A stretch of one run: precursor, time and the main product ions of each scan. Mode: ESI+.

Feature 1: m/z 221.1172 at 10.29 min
(85.029; 100)
(133.101; 15)
(137.060; 10)
(147.117; 9)
(161.096; 18)
(165.055; 14)
(175.112; 58)
(176.115; 9)
(193.122; 8)
(221.117; 45)

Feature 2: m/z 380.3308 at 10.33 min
(80.948; 1)
(109.101; 1)
(145.043; 1)
(153.091; 13)
(154.094; 1)
(172.133; 2)
(173.117; 1)
(209.154; 12)
(210.157; 2)
(380.331; 100)

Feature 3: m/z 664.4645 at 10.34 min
(87.044; 27)
(89.060; 100)
(121.065; 20)
(133.086; 80)
(147.081; 12)
(165.092; 14)
(177.112; 22)
(233.190; 27)
(277.216; 36)
(647.438; 11)

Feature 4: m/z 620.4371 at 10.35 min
(87.044; 20)
(89.060; 100)
(121.065; 22)
(133.086; 74)
(147.080; 11)
(165.091; 16)
(177.112; 25)
(233.190; 26)
(277.216; 38)
(603.413; 15)

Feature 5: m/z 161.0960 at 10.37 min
(91.054; 5)
(105.070; 24)
(106.073; 3)
(121.065; 3)
(131.086; 4)
(133.065; 3)
(133.101; 24)
(134.104; 3)
(146.073; 8)
(161.096; 100)

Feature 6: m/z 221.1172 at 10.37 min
(137.060; 13)
(161.096; 100)
(162.100; 15)
(165.055; 76)
(166.058; 10)
(175.112; 23)
(179.107; 59)
(180.110; 9)
(203.107; 20)
(221.117; 66)

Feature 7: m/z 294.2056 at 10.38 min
(161.096; 34)
(162.100; 5)
(165.055; 19)
(165.091; 4)
(175.112; 9)
(179.107; 9)
(203.107; 39)
(204.110; 8)
(221.117; 100)
(222.121; 18)

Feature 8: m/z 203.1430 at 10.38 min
(119.085; 3)
(157.101; 6)
(161.096; 14)
(161.132; 3)
(162.099; 2)
(170.109; 13)
(175.112; 3)
(185.132; 30)
(186.136; 6)
(203.143; 100)

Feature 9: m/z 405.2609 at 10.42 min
(293.135; 2)
(365.137; 1)
(405.261; 100)

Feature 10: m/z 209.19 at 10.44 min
(83.049; 12)
(95.086; 14)
(97.065; 6)
(109.101; 7)
(111.080; 19)
(125.096; 17)
(135.117; 10)
(153.127; 24)
(167.143; 29)
(209.190; 100)

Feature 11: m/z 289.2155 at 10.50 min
(85.065; 75)
(153.055; 26)
(166.098; 39)
(171.117; 27)
(197.133; 36)
(215.144; 33)
(253.195; 33)
(271.205; 100)
(272.209; 30)
(289.215; 54)

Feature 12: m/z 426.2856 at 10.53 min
(115.112; 7)
(173.154; 13)
(209.117; 21)
(237.112; 37)
(238.116; 6)
(293.174; 16)
(358.151; 7)
(384.208; 15)
(385.210; 100)
(386.213; 18)

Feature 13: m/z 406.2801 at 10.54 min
(129.018; 94)
(130.022; 6)
(137.096; 7)
(157.013; 6)
(185.081; 100)
(186.084; 10)
(251.006; 11)
(259.154; 32)
(260.158; 7)
(327.249; 5)

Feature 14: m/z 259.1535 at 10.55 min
(129.018; 100)
(130.022; 6)
(185.081; 11)
(219.175; 3)

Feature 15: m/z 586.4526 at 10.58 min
(85.101; 18)
(87.044; 9)
(89.060; 100)
(117.091; 7)
(133.086; 61)
(177.112; 20)
(184.889; 14)
(415.254; 6)
(447.348; 6)
(519.046; 7)

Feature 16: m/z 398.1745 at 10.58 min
(83.086; 2)
(101.096; 3)
(199.073; 8)
(299.161; 3)
(357.147; 100)
(358.150; 27)

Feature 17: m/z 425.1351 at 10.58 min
(85.101; 3)
(89.060; 10)
(133.086; 4)
(172.956; 6)
(240.152; 2)
(246.992; 4)
(357.147; 100)
(358.151; 25)

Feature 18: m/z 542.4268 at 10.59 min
(85.101; 18)
(87.044; 7)
(89.060; 100)
(117.091; 6)
(133.086; 59)
(177.112; 20)
(243.231; 6)
(371.227; 7)
(525.398; 6)
(526.403; 4)

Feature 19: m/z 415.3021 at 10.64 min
(89.060; 1)
(109.101; 1)
(119.086; 1)
(231.138; 1)
(357.147; 1)
(415.302; 100)

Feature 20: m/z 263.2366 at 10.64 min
(81.070; 72)
(93.070; 17)
(95.086; 78)
(109.101; 53)
(121.101; 22)
(123.117; 28)
(133.101; 19)
(147.117; 16)
(245.226; 38)
(263.236; 100)

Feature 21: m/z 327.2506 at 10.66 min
(81.070; 1)
(83.086; 1)
(90.977; 1)
(95.016; 1)
(95.086; 1)
(98.984; 1)
(109.101; 1)
(121.101; 1)
(283.209; 1)
(327.251; 100)

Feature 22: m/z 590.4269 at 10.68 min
(85.101; 18)
(87.044; 15)
(89.060; 100)
(121.065; 30)
(133.086; 71)
(147.080; 12)
(165.091; 18)
(177.112; 21)
(247.205; 18)
(291.231; 36)

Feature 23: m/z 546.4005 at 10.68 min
(85.101; 20)
(89.060; 100)
(121.065; 36)
(133.086; 70)
(165.091; 24)
(177.112; 21)
(247.206; 25)
(291.231; 36)
(403.233; 18)
(529.374; 16)

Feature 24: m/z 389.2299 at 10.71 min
(277.104; 3)
(333.167; 100)
(334.170; 25)
(389.229; 20)

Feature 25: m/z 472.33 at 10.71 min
(89.060; 5)
(181.049; 9)
(191.106; 5)
(209.117; 47)
(210.120; 8)
(219.101; 5)
(237.112; 100)
(238.116; 18)
(293.174; 58)
(294.178; 13)

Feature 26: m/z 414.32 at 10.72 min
(85.101; 24)
(89.060; 63)
(121.065; 79)
(133.086; 33)
(165.091; 50)
(209.117; 15)
(231.138; 14)
(271.154; 100)
(272.157; 22)
(357.148; 14)

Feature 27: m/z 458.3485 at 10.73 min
(85.101; 24)
(89.060; 100)
(121.065; 93)
(133.086; 78)
(165.091; 55)
(209.117; 24)
(291.231; 25)
(315.180; 89)
(316.183; 15)
(441.322; 31)

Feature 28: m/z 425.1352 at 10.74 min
(89.060; 6)
(133.086; 3)
(357.147; 100)
(358.151; 28)

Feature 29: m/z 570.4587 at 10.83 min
(85.101; 27)
(87.044; 6)
(89.060; 100)
(117.091; 5)
(133.086; 63)
(134.089; 5)
(177.112; 20)
(221.138; 5)
(371.227; 10)
(553.431; 10)

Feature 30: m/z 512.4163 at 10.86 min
(85.101; 17)
(87.044; 4)
(89.060; 100)
(97.101; 4)
(117.091; 5)
(133.086; 57)
(177.112; 17)
(257.248; 7)
(327.201; 8)
(495.390; 10)

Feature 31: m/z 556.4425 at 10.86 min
(85.101; 12)
(87.044; 45)
(89.060; 100)
(117.091; 6)
(133.086; 51)
(177.112; 17)
(216.923; 8)
(226.952; 6)
(371.226; 6)
(539.416; 6)

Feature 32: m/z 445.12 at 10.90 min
(89.060; 63)
(91.058; 42)
(145.122; 58)
(167.056; 24)
(197.081; 18)
(211.097; 100)
(285.133; 15)
(341.196; 76)
(359.029; 52)
(360.029; 22)

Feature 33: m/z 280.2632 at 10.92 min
(81.070; 93)
(83.086; 57)
(95.086; 100)
(97.101; 45)
(109.101; 72)
(123.117; 41)
(133.101; 34)
(245.227; 75)
(263.237; 94)
(280.263; 71)

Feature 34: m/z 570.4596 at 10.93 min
(85.101; 18)
(87.044; 6)
(89.060; 100)
(90.063; 5)
(133.086; 68)
(134.090; 5)
(177.112; 23)
(371.228; 14)
(447.347; 4)
(553.430; 6)

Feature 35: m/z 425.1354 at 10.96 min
(81.070; 4)
(85.029; 15)
(95.086; 4)
(163.076; 5)
(219.139; 4)
(219.175; 13)
(221.118; 21)
(277.179; 5)
(357.148; 100)
(358.151; 25)

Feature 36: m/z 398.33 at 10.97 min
(83.086; 7)
(101.096; 8)
(153.091; 10)
(199.073; 21)
(209.154; 7)
(219.175; 72)
(220.178; 12)
(299.161; 8)
(357.148; 100)
(358.151; 26)

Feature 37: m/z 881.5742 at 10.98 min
(350.205; 5)
(449.274; 16)
(450.276; 2)
(482.332; 1)
(526.360; 1)
(550.328; 1)
(837.545; 5)
(838.554; 3)
(863.561; 1)
(881.574; 100)

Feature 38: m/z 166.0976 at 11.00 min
(84.045; 9)
(124.087; 100)
(125.071; 9)
(125.082; 7)
(125.091; 8)
(148.087; 2)
(166.098; 36)

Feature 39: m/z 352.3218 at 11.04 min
(81.070; 78)
(83.086; 29)
(95.086; 93)
(97.101; 18)
(109.101; 57)
(121.101; 18)
(123.117; 30)
(317.284; 18)
(335.294; 100)
(336.298; 33)

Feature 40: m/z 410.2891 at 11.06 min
(207.102; 18)
(249.112; 100)
(250.116; 18)
(281.138; 46)
(282.142; 12)
(337.236; 12)
(343.222; 12)
(369.222; 8)
(374.304; 48)
(375.307; 16)

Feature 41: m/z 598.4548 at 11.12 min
(85.101; 39)
(87.044; 12)
(89.060; 100)
(90.977; 9)
(133.086; 82)
(177.113; 26)
(205.108; 11)
(226.952; 9)
(371.227; 18)
(598.453; 20)

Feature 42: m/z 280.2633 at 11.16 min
(81.070; 85)
(83.086; 46)
(95.086; 100)
(97.101; 31)
(109.101; 60)
(121.101; 29)
(123.117; 37)
(245.226; 52)
(263.236; 45)
(280.259; 39)

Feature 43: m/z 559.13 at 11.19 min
(83.086; 1)
(91.058; 1)
(225.061; 1)
(233.191; 1)
(281.003; 1)
(357.069; 1)
(358.066; 1)
(359.068; 1)
(360.067; 1)
(559.132; 100)

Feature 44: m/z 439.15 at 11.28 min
(87.044; 23)
(171.138; 3)
(209.117; 5)
(209.154; 5)
(233.154; 6)
(237.112; 7)
(357.146; 5)
(371.163; 100)
(372.167; 30)
(399.211; 16)

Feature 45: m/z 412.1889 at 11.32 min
(233.190; 31)
(234.193; 7)
(371.163; 100)
(372.166; 27)

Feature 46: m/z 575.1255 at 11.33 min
(371.163; 100)
(372.166; 26)
(439.150; 21)
(440.154; 6)

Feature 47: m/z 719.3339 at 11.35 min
(371.163; 100)
(372.166; 21)
(719.335; 26)

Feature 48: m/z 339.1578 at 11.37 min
(81.070; 3)
(95.085; 10)
(97.101; 3)
(107.085; 3)
(109.101; 10)
(123.116; 8)
(137.132; 3)
(142.939; 100)
(184.887; 3)
(339.156; 99)

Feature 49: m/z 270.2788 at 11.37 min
(102.091; 5)
(124.087; 12)
(135.003; 40)
(148.086; 5)
(184.889; 6)
(270.280; 100)

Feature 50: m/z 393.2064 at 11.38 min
(89.042; 4)
(116.053; 79)
(117.057; 4)
(128.143; 3)
(156.139; 3)
(172.116; 100)
(173.119; 12)
(204.088; 23)
(205.091; 3)

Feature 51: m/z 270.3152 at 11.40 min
(85.101; 1)
(124.087; 1)
(135.003; 5)
(184.889; 1)
(270.315; 100)

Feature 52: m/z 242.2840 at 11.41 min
(85.101; 11)
(90.977; 10)
(95.085; 1)
(106.951; 1)
(107.967; 30)
(175.033; 1)
(184.889; 1)
(197.201; 1)
(242.284; 100)

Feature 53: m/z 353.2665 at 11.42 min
(80.948; 2)
(81.070; 1)
(90.977; 2)
(95.086; 1)
(158.964; 1)
(195.136; 1)
(353.266; 100)

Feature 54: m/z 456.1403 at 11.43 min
(111.117; 4)
(116.053; 8)
(172.115; 6)
(184.889; 11)
(252.876; 9)
(371.163; 100)
(372.167; 28)
(374.165; 4)
(415.189; 8)
(416.193; 4)

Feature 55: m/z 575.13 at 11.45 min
(90.977; 3)
(371.163; 100)
(372.166; 26)
(439.150; 21)
(440.153; 6)
(455.334; 3)

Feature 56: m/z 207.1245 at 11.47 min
(83.061; 19)
(124.087; 31)
(148.087; 31)
(149.071; 11)
(150.066; 8)
(165.114; 100)
(166.098; 41)
(166.119; 11)
(190.098; 12)
(207.124; 34)

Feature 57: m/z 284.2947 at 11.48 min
(80.948; 24)
(90.977; 32)
(91.927; 2)
(107.967; 84)
(158.965; 7)
(175.955; 7)
(243.287; 14)
(284.296; 100)

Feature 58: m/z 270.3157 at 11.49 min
(85.102; 1)
(124.087; 1)
(135.003; 6)
(135.117; 1)
(158.980; 1)
(184.889; 2)
(225.109; 1)
(270.315; 100)

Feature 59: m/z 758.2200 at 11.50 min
(91.057; 43)
(149.045; 16)
(167.056; 45)
(225.044; 21)
(239.095; 26)
(299.061; 100)
(300.061; 25)
(344.977; 18)
(359.029; 40)
(429.090; 13)

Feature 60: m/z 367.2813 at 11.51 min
(90.977; 64)
(105.070; 3)
(119.085; 2)
(129.987; 3)
(158.964; 23)
(162.998; 11)
(230.985; 2)
(327.226; 1)
(350.284; 2)
(367.281; 100)

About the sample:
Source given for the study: environmental samples
Instrument: Q Exactive
Preparation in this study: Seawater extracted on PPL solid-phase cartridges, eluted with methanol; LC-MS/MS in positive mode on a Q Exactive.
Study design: Non-targeted LC-MS/MS of solid-phase (PPL) extracted dissolved organic matter from marine water sampled in a bay. The runs are samples of different extraction volumes plus many blanks; no treatment comparison is designed.
Method: positive mode
Extract: PPL solid-phase extraction
Material: seawater dissolved organic matter
Data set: Marine DOM Hawaii K-Bay Survey
Keywords: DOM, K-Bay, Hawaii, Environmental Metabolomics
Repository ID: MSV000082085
